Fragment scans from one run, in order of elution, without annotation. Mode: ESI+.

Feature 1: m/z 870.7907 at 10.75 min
158.9255 71; 158.9665 295; 200.9537 113; 226.9522 999; 270.9748 77; 294.9360 119; 362.9123 176; 362.9403 151; 430.9097 231; 868.6826 95

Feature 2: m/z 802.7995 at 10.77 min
134.9974 40; 158.9676 124; 200.9556 89; 226.9514 999; 228.9557 39; 258.9247 41; 294.9329 65; 294.9585 42; 328.9828 42; 362.9111 114

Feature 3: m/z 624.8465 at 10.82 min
158.9629 95; 216.9204 164; 226.9509 209; 475.9900 80; 477.9762 68; 540.0040 220; 621.8917 93; 621.9302 103; 622.0283 999; 623.0302 188

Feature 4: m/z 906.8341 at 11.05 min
158.9599 95; 226.9514 999; 227.9506 34; 294.9341 135; 295.9441 28; 298.0244 33; 362.9256 399; 363.9228 45; 430.9173 317; 498.8957 90

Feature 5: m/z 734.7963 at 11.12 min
135.0006 109; 158.9650 370; 160.9680 80; 174.9589 58; 226.9495 999; 243.9439 76; 256.9572 115; 324.0154 115; 362.9004 105; 362.9259 140

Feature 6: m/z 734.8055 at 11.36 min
158.9656 381; 162.0040 49; 176.0680 61; 226.9513 999; 256.9264 49; 270.9889 93; 294.9402 183; 324.8923 73; 362.9342 167; 367.1158 52

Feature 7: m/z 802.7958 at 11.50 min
158.9616 162; 216.9213 84; 226.9090 202; 226.9503 999; 268.9625 78; 294.9176 75; 324.9019 67; 362.9128 68; 430.9016 77; 528.9293 78

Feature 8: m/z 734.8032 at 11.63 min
120.9935 54; 158.9653 484; 216.9297 57; 226.9526 999; 228.1265 52; 230.9533 55; 260.9414 56; 294.9385 102; 362.9171 126; 498.8948 68

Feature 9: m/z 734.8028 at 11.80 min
158.9653 317; 172.0494 74; 176.0658 85; 226.9527 999; 243.9429 96; 255.9715 72; 270.9696 91; 294.9306 155; 312.0423 78; 362.9360 71

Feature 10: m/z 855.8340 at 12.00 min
158.9645 161; 176.0688 96; 226.9485 999; 243.9453 213; 311.9343 87; 312.0400 112; 362.8939 105; 362.9274 156; 379.9233 76; 430.8962 117

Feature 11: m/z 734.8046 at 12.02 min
158.9657 249; 200.9573 69; 226.9489 999; 227.9567 41; 255.9673 44; 294.9409 119; 324.9000 55; 329.0139 43; 362.9209 87; 430.9158 58

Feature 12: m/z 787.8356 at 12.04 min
158.9635 168; 176.0682 112; 200.9592 96; 226.9480 999; 227.9568 100; 243.9403 300; 294.9377 114; 310.9212 134; 311.9337 123; 447.8993 95

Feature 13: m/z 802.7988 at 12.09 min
158.9711 211; 200.9523 122; 226.9485 999; 227.9569 79; 243.9407 85; 294.9013 71; 294.9344 94; 362.8791 77; 362.9226 240; 430.9185 79

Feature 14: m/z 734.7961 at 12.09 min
158.9615 275; 200.9480 58; 226.9518 999; 227.9380 78; 243.9379 132; 256.8967 47; 270.9672 48; 294.9241 92; 294.9424 83; 362.9224 92

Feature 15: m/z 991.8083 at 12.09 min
158.9661 119; 226.9144 146; 226.9533 999; 243.9400 125; 294.9337 104; 362.9324 251; 379.9024 107; 430.9166 102; 447.8763 137; 447.9055 117

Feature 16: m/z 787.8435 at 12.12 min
158.9648 230; 175.0357 85; 184.0704 155; 200.9523 88; 226.9509 999; 243.9451 443; 294.9459 90; 311.9231 115; 430.9083 96; 447.8962 119

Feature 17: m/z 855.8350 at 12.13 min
158.9653 271; 200.9515 105; 226.9509 999; 243.9399 451; 294.9409 222; 311.9211 129; 362.9253 260; 379.9106 219; 430.9202 135; 515.8557 99

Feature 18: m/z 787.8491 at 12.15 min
158.9682 257; 184.0751 118; 200.9548 87; 216.9182 121; 226.9506 999; 243.9435 382; 294.9378 109; 362.9133 151; 379.9073 116; 447.8932 133

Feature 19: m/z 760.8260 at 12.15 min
158.9642 238; 184.0471 81; 184.0770 218; 200.9519 356; 216.9166 340; 226.9498 999; 227.9655 73; 294.9235 103; 352.8935 110; 353.9091 91

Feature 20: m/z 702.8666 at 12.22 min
158.9664 252; 226.9523 999; 227.9555 41; 294.9373 36; 362.9244 109; 430.9123 38; 498.9083 11

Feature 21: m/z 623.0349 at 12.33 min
393.9675 275; 413.9787 220; 415.9728 133; 455.9855 181; 475.9918 219; 477.9899 386; 540.0058 999; 541.0106 104; 558.0159 344; 623.0322 989

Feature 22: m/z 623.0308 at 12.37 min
331.9559 119; 393.9695 224; 413.9720 137; 415.9701 215; 455.9887 231; 475.9926 233; 477.9862 471; 540.0066 999; 558.0132 337; 623.0329 996

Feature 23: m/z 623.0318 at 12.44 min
393.9723 311; 413.9738 166; 415.9698 155; 455.9858 291; 475.9916 250; 477.9887 390; 540.0063 992; 541.0166 132; 558.0140 332; 623.0321 999

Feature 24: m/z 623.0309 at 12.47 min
393.9684 236; 413.9789 150; 415.9723 126; 455.9872 152; 475.9884 230; 477.9903 363; 540.0057 999; 541.0073 120; 558.0169 302; 623.0319 904

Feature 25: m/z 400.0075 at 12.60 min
115.9609 395; 133.9719 999; 151.9832 623; 204.9743 157; 247.9288 165; 269.9424 118; 271.9341 128; 371.9672 132; 373.9512 209; 395.9709 113

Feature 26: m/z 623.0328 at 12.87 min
393.9693 213; 413.9777 151; 415.9724 140; 455.9833 196; 475.9937 241; 477.9880 418; 540.0054 999; 541.0074 131; 558.0156 345; 623.0314 848

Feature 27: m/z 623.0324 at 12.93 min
393.9711 231; 413.9773 150; 415.9732 144; 455.9854 218; 475.9932 259; 477.9886 394; 540.0045 999; 541.0103 146; 558.0180 374; 623.0323 997

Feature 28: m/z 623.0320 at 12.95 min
331.9520 116; 393.9699 252; 413.9742 136; 415.9697 129; 455.9862 184; 475.9921 235; 477.9880 392; 540.0060 973; 558.0156 356; 623.0313 999

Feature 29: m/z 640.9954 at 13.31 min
316.1886 136; 517.9979 142; 565.7650 138; 601.9661 258; 602.0215 999; 603.0341 217

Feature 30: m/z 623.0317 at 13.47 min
331.9516 132; 393.9708 243; 413.9769 157; 415.9747 165; 455.9877 224; 475.9911 216; 477.9879 405; 540.0049 999; 558.0155 334; 623.0323 957

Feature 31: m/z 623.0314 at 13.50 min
393.9691 214; 413.9759 153; 415.9728 149; 455.9859 228; 475.9926 232; 477.9886 375; 540.0068 999; 541.0120 145; 558.0171 325; 623.0318 947

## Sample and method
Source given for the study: animalia
Mass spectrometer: maXis
Preparation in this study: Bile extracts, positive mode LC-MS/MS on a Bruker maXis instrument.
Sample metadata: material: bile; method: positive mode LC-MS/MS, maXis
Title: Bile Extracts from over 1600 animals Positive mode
